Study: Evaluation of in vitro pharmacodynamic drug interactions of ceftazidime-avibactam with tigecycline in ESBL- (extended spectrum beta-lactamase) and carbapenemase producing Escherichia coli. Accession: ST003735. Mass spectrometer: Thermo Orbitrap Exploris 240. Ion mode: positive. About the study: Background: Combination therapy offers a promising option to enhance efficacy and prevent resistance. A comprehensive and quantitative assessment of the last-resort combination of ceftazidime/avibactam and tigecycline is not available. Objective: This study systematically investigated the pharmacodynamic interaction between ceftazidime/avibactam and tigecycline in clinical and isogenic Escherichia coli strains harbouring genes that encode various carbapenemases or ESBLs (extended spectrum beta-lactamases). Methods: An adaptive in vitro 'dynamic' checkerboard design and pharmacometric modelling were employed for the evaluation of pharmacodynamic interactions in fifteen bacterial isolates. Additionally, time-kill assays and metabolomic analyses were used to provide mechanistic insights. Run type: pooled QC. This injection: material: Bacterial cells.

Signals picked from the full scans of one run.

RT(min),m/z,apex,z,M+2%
0.98,169.0970,5.7e5,-,-
0.98,572.3647,5.2e5,-,-
0.98,388.2075,5.1e5,-,-
1.00,366.2359,5.2e6,1,-
1.00,683.4689,4.4e6,1,-
1.00,659.4694,3.7e6,1,6
1.00,782.5371,3.4e6,1,-
1.00,471.2444,3.1e6,-,-
1.00,199.1803,2.6e6,-,-
1.00,360.2125,2.5e6,1,-
1.00,709.4825,1.8e6,1,-
1.00,316.1288,1.5e6,-,-
1.00,412.2229,1.2e6,-,-
1.00,247.1109,1.2e6,-,-
1.00,295.1107,8.5e5,-,-
1.00,183.1490,7.4e5,-,-
1.00,201.1232,7.1e5,-,-
1.00,345.2512,6.8e5,-,-
1.00,770.5369,6.7e5,-,-
1.00,487.3118,6.6e5,-,-
1.00,343.2355,6.3e5,-,-
1.00,675.4640,5.9e5,1,-
1.00,585.4326,5.7e5,-,-
1.01,586.3802,4.6e6,1,-
1.01,510.3279,4.4e6,-,-
1.01,657.4537,3.7e6,1,-
1.01,289.1542,3.7e6,1,-
1.01,382.2098,3.5e6,1,-
1.01,330.2383,3.0e6,1,-
1.01,489.2736,2.8e6,1,-
1.01,181.0970,2.6e6,1,79
1.01,394.2333,2.4e6,1,-
1.01,376.2226,2.3e6,-,-
1.01,364.2203,1.7e6,1,-
1.01,461.2730,1.6e6,1,-
1.01,754.5056,1.6e6,1,-
1.01,505.3016,1.5e6,1,-
1.01,70.0638,1.3e6,-,-
1.01,588.3419,1.2e6,1,-
1.01,766.5060,1.2e6,1,-
1.01,380.1942,1.2e6,-,-
1.01,780.5214,1.0e6,1,-
1.01,707.4666,1.0e6,1,-
1.01,185.1646,1.0e6,-,-
1.01,620.3645,9.8e5,1,-
1.01,408.2488,9.2e5,-,-
1.01,622.4165,9.1e5,1,-
1.01,586.3259,8.6e5,-,-
1.01,211.1075,8.4e5,-,-
1.01,449.2732,8.1e5,-,-
1.01,378.2382,7.9e5,-,-
1.01,574.4170,7.3e5,-,-
1.01,183.1126,6.9e5,-,-
1.01,257.1493,6.3e5,-,-
1.01,691.4356,6.0e5,-,-
1.01,570.3239,5.4e5,-,-
1.03,199.1075,3.7e6,1,-
1.03,655.4378,3.4e6,1,-
1.03,318.2020,2.1e6,-,-
1.03,350.2046,1.9e6,1,-
1.03,532.3098,1.6e6,1,-
1.03,572.4010,1.6e6,1,-
1.03,366.1786,1.3e6,-,-
1.03,693.4509,1.2e6,-,-
1.03,477.2466,1.0e6,-,-
1.03,681.4515,8.9e5,1,-
1.03,572.3104,8.6e5,-,-
1.03,740.4903,8.4e5,-,-
1.03,337.2231,8.1e5,-,-
1.03,246.1827,7.6e5,-,-
1.03,548.2835,6.3e5,-,-
1.03,679.4361,5.4e5,-,-
1.03,169.1333,5.2e5,-,-
1.03,313.1543,5.0e5,-,-
1.03,269.1858,5.0e5,-,-
1.04,643.4379,3.2e6,1,-
1.04,560.4010,2.8e6,1,-
1.04,199.1439,2.0e6,1,-
1.04,350.1741,1.3e6,-,-
1.04,641.4222,5.1e5,-,-
1.06,314.2071,3.7e6,1,-
1.06,631.4379,1.0e6,1,-
1.06,171.1490,7.9e5,-,-
1.06,327.2105,6.8e5,-,-
1.06,653.4205,5.4e5,1,-
1.08,338.2046,2.2e6,1,-
1.08,354.1786,1.4e6,1,-
1.09,263.1424,7.2e5,-,-
1.11,544.3699,7.7e5,1,-
1.17,154.0861,1.9e6,-,-
1.19,155.0813,1.5e6,-,-
1.19,88.1119,7.2e5,-,-
1.19,172.0967,5.7e5,-,-
1.29,122.0810,2.2e6,-,-
1.42,305.3028,7.5e5,-,-
1.42,347.2326,5.9e5,-,-
1.43,354.2385,9.1e5,-,-
1.43,315.2275,6.5e5,-,-
1.43,333.2165,5.5e5,-,-
1.45,341.2069,5.4e5,-,-
1.46,340.2228,4.9e6,1,-
1.46,370.2698,3.3e6,1,-
1.46,297.2170,1.7e6,1,-
1.46,378.1787,5.4e5,-,-
1.46,380.2542,5.2e5,-,-
1.46,362.2047,5.1e5,-,-
1.48,283.2013,6.7e5,-,-
1.49,301.2118,2.3e6,1,-
1.49,327.1911,9.6e5,1,-
1.49,252.1474,8.8e5,-,-
1.49,400.2803,5.8e5,-,-
1.49,359.2173,5.6e5,-,-
1.49,398.2281,5.1e5,-,-
1.51,154.0861,4.9e6,1,-
1.51,304.2995,3.3e6,-,-
1.51,282.1808,5.8e5,-,-
1.53,356.2540,3.4e6,1,-
1.53,195.1126,2.1e6,-,-
1.53,467.3222,1.6e6,-,-
1.53,365.1855,1.5e6,-,-
1.53,239.1487,6.5e5,-,-
1.53,344.2435,6.1e5,-,-
1.54,368.2539,5.3e6,1,-
1.54,331.2012,4.1e6,1,-
1.54,144.1017,3.9e6,-,-
1.54,287.1961,3.4e6,1,-
1.54,325.1753,2.3e6,1,-
1.54,386.2645,9.7e5,-,-
1.54,112.1119,8.3e5,-,-
1.54,357.2016,5.5e5,-,-
1.54,102.0548,5.4e5,-,-
1.56,191.1541,4.1e6,-,-
1.56,243.1701,3.6e6,-,-
1.56,323.1421,2.0e6,-,-
1.56,202.0861,1.9e6,-,-
1.56,363.2274,1.8e6,1,-
1.56,453.3066,1.8e6,1,-
1.56,311.1598,1.6e6,-,-
1.56,359.1597,1.4e6,-,-
1.56,294.1808,1.4e6,-,-
1.56,397.2116,1.2e6,-,-
1.56,372.2488,1.2e6,-,-
1.56,402.2383,9.9e5,-,-
1.56,181.1333,9.2e5,-,-
1.56,339.1700,9.0e5,-,-
1.56,349.2118,8.2e5,-,-
1.56,335.1961,7.7e5,-,-
1.56,167.0813,7.4e5,-,-
1.56,362.2071,6.4e5,-,-
1.56,343.1860,6.4e5,-,-
1.56,277.1543,6.3e5,-,-
1.56,195.1225,5.8e5,-,-
1.56,326.1531,5.7e5,-,-
1.57,178.0683,5.5e6,-,-
1.57,192.1017,4.9e6,-,-
1.57,213.1232,4.6e6,-,-
1.57,261.1230,4.3e6,-,-
1.57,165.1384,1.8e6,-,-
1.57,273.1806,1.8e6,-,-
1.57,177.1384,1.7e6,-,-
1.57,370.2333,1.1e6,-,-
1.57,239.1388,9.5e5,-,-
1.57,187.1228,9.5e5,-,-
1.57,274.2737,9.1e5,-,-
1.57,251.1751,7.7e5,-,-
1.57,288.2893,6.5e5,-,-
1.57,384.2490,6.3e5,-,-
1.57,614.4114,6.2e5,1,-
1.57,167.1177,5.2e5,-,-
1.57,428.2750,5.1e5,-,-
1.59,151.1228,5.4e6,-,-
1.59,163.1228,1.1e6,-,-
1.60,243.1490,2.2e6,1,-
1.60,178.1337,1.0e6,-,-
1.60,373.1966,9.3e5,1,-
1.60,120.0653,6.5e5,-,-
1.60,86.0599,5.5e5,-,-
1.62,171.1126,1.0e6,-,-
1.63,603.3590,2.5e6,1,-
1.63,381.1628,1.1e6,-,-
1.63,397.1368,1.1e6,1,-
1.63,170.1173,1.1e6,-,-
1.65,280.1652,1.6e6,-,-
1.65,359.2172,1.2e6,-,-
1.65,341.1704,7.4e5,-,-
1.65,297.1805,6.7e5,-,-
1.66,257.1493,4.9e6,-,-
1.66,271.1649,4.0e6,1,-
1.66,243.1701,2.6e6,-,-
1.66,329.2066,2.3e6,-,-
1.66,358.2332,2.2e6,1,-
1.66,416.2386,2.0e6,-,-
1.66,363.1910,1.4e6,-,-
1.66,169.0969,1.1e6,-,-
1.66,589.3795,9.4e5,-,-
1.66,279.1321,8.0e5,-,-
1.68,552.3384,5.5e6,-,-
1.68,344.2176,5.0e6,1,-
1.68,315.1910,3.9e6,-,-
1.68,343.1861,3.6e6,-,-
1.68,414.2595,2.5e6,-,-
1.68,305.1488,2.5e6,-,-
1.68,345.2015,2.4e6,-,-
1.68,402.2231,1.9e6,1,73
1.68,312.1913,1.7e6,-,-
1.68,596.3645,1.7e6,-,-
1.68,411.2597,1.6e6,-,-
1.68,400.2439,1.6e6,-,-
1.68,347.1958,1.5e6,-,-
1.68,402.2381,1.4e6,-,-
1.68,349.1755,1.4e6,-,-
1.68,329.1705,1.3e6,-,-
1.68,420.2489,1.3e6,-,-
1.68,285.1806,1.2e6,-,-
1.68,172.0966,1.1e6,-,-
1.68,214.1071,1.0e6,-,-
1.68,319.1653,9.8e5,-,-
1.68,425.2752,9.5e5,-,-
1.68,284.1601,9.4e5,-,-
1.68,501.2912,9.1e5,-,-
1.68,228.1227,8.8e5,-,-
1.68,308.1603,8.7e5,-,-
1.68,430.2542,8.6e5,-,-
1.68,386.2070,8.5e5,-,-
1.68,325.1754,7.9e5,-,-
1.68,442.2542,7.9e5,-,-
1.68,372.1913,7.4e5,-,-
1.68,406.2335,7.4e5,-,-
1.68,412.2438,7.2e5,-,-
1.68,140.0704,6.7e5,-,-
1.68,358.1757,6.6e5,-,-
1.68,456.2698,6.6e5,-,-
1.68,298.1759,6.5e5,-,-
1.68,410.2280,6.4e5,-,-
1.68,455.2856,6.3e5,-,-
1.68,478.2540,6.2e5,-,-
1.68,354.2020,6.1e5,-,-
1.68,249.1230,5.7e5,-,-
1.68,418.1982,5.5e5,-,-
1.68,394.1735,5.3e5,-,-
1.68,310.1759,5.2e5,-,-
1.68,300.1914,5.2e5,-,-
1.69,197.1282,5.3e6,-,-
1.69,324.1914,5.1e6,-,-
1.69,166.0860,4.9e6,1,-
1.69,291.1335,4.8e6,-,-
1.69,215.1388,4.8e6,1,-
1.69,225.1231,4.5e6,-,-
1.69,328.1863,4.2e6,-,-
1.69,390.2019,3.8e6,-,-
1.69,261.0901,3.8e6,-,-
1.69,618.3124,3.5e6,-,-
1.69,261.1266,3.3e6,-,-
1.69,211.1075,3.2e6,-,-
1.69,72.0806,3.0e6,-,-
1.69,201.1232,2.9e6,-,-
1.69,290.1132,2.5e6,-,-
1.69,484.2649,2.5e6,-,-
1.69,272.1027,2.4e6,-,-
1.69,183.1126,2.4e6,-,-
1.69,570.3489,2.1e6,-,-
1.69,602.2844,2.0e6,-,-
1.69,330.2020,2.0e6,-,-
1.69,189.1020,2.0e6,-,-
1.69,600.3598,2.0e6,-,-
1.69,338.2071,1.9e6,-,-
1.69,301.1755,1.9e6,-,-
1.69,600.3955,1.9e6,1,-
1.69,326.1706,1.8e6,-,-
1.69,365.1702,1.8e6,-,-
1.69,370.1968,1.8e6,-,-
1.69,364.1841,1.8e6,-,-
1.69,150.0581,1.8e6,-,-
1.69,293.1486,1.7e6,-,-
1.69,378.1480,1.7e6,-,-
1.69,228.1341,1.7e6,-,-
1.69,570.3126,1.6e6,-,-
1.69,242.1497,1.6e6,-,-
1.69,123.0551,1.5e6,-,-
1.69,372.2125,1.4e6,-,-
1.69,158.1173,1.4e6,-,-
1.69,313.1754,1.4e6,-,-
1.69,377.1701,1.4e6,-,-
1.69,235.1075,1.3e6,-,-
1.69,568.2969,1.3e6,-,-
1.69,380.1580,1.3e6,-,-
1.69,208.0966,1.3e6,-,-
1.69,337.1754,1.3e6,-,-
1.69,424.2439,1.2e6,-,-
1.69,457.2649,1.2e6,-,-
1.69,346.1757,1.2e6,-,-
1.69,408.2125,1.1e6,-,-
1.69,323.1598,1.1e6,-,-
1.69,371.2285,1.1e6,-,-
1.69,496.2757,1.0e6,-,-
1.69,582.3487,1.0e6,-,-
1.69,167.0813,1.0e6,-,-
1.69,482.2491,1.0e6,-,-
1.69,351.1910,9.7e5,-,-
1.69,592.3443,9.2e5,-,-
1.69,233.0952,9.2e5,-,-
1.69,228.4173,8.3e5,-,-
1.69,385.2442,8.2e5,-,-
1.69,229.1334,7.3e5,-,-
1.69,231.1125,6.9e5,-,-
1.69,322.1760,6.5e5,-,-
1.69,84.0429,6.4e5,-,-
1.69,245.1282,6.4e5,-,-
1.69,212.0915,6.1e5,-,-
1.69,273.1268,5.6e5,-,-
1.69,384.2126,5.4e5,-,-
1.69,468.2809,5.4e5,-,-
1.69,365.2068,5.4e5,-,-
1.69,195.0761,5.3e5,-,-
1.69,193.1334,5.3e5,-,-
1.69,333.1460,5.3e5,-,-
1.69,299.1598,5.2e5,-,-
1.71,620.3644,3.7e6,1,-
1.71,295.1107,3.3e6,-,-
1.71,572.3647,2.2e6,1,-
1.71,683.4327,2.2e6,1,-
1.71,229.1180,2.1e6,-,-
1.71,443.3225,2.1e6,-,-
1.71,669.4170,2.1e6,1,-
1.71,782.5009,2.0e6,-,-
1.71,685.4486,2.0e6,1,-
1.71,455.3222,1.6e6,-,-
1.71,60.0442,1.5e6,-,-
1.71,699.4639,1.4e6,-,-
1.71,618.3516,1.1e6,-,-
1.71,468.2336,1.1e6,-,-
1.71,657.4168,9.5e5,-,-
1.71,187.1075,8.7e5,-,-
1.71,310.2122,8.5e5,-,-
1.71,634.3800,7.4e5,-,-
1.71,323.1960,6.0e5,-,-
1.72,552.3747,2.0e6,-,-
1.72,126.0547,1.4e6,-,-
1.72,276.1338,1.3e6,-,-
1.72,482.2967,1.2e6,-,-
1.72,452.2765,9.9e5,-,-
1.72,130.0497,8.2e5,-,-
1.74,185.0919,5.6e6,1,-
1.74,227.1024,4.6e6,1,-
1.74,406.1968,4.3e6,1,-
1.74,169.1333,7.3e5,-,-
1.76,382.1394,3.6e6,1,-
1.76,209.0919,2.5e6,-,-
1.76,768.5214,2.0e6,-,-
1.76,784.5531,1.8e6,-,-
1.76,782.5370,1.7e6,1,-
1.76,650.3746,1.1e6,1,-
1.76,364.1287,9.7e5,-,-
1.76,626.3170,7.0e5,-,-
1.76,469.2286,5.4e5,-,-
1.77,655.4377,9.3e5,1,-
1.77,263.1499,6.7e5,-,-
1.77,330.2292,6.0e5,-,-
1.79,220.1177,9.4e5,-,-
1.79,351.1546,7.5e5,-,-
1.79,129.0657,6.4e5,-,-
1.79,573.3481,6.0e5,-,-
1.79,561.4043,5.3e5,-,-
1.79,156.1129,5.2e5,-,-
1.80,290.1131,1.3e6,-,-
1.80,629.3741,1.2e6,1,-
1.80,245.1773,1.1e6,-,-
1.80,881.6055,1.1e6,1,-
1.80,516.3385,1.0e6,-,-
1.80,245.1923,9.8e5,-,-
1.80,769.5247,7.9e5,-,-
1.80,120.0806,7.0e5,-,-
1.80,483.2594,6.1e5,-,-
1.80,245.1964,4.9e5,-,-
1.82,385.1965,4.6e6,1,-
1.82,176.0915,8.3e5,-,-
1.82,369.1652,7.7e5,-,-
1.82,158.0809,6.3e5,-,-
1.82,423.2596,5.4e5,-,-
1.83,360.1583,5.3e6,1,-
1.83,272.1601,2.8e6,-,-
1.83,604.3363,2.2e6,1,-
1.83,560.4010,1.5e6,-,-
1.83,192.1017,9.2e5,-,-
1.83,247.1925,8.7e5,-,-
1.83,638.3205,5.8e5,-,-
1.85,643.4376,1.2e6,1,-
1.85,602.2843,1.0e6,1,-
1.85,167.1176,7.8e5,-,-
1.86,489.2734,2.0e6,1,-
1.86,179.1176,1.1e6,-,-
1.86,419.1808,1.0e6,1,-
1.86,227.0813,1.0e6,-,-
1.86,122.0729,9.9e5,-,-
1.86,378.1478,7.4e5,-,-
1.86,218.1020,5.9e5,-,-
1.86,523.2579,5.7e5,-,-
1.88,459.2596,1.2e6,-,-
1.88,267.1701,5.0e5,-,-
1.89,473.2751,2.5e6,1,-
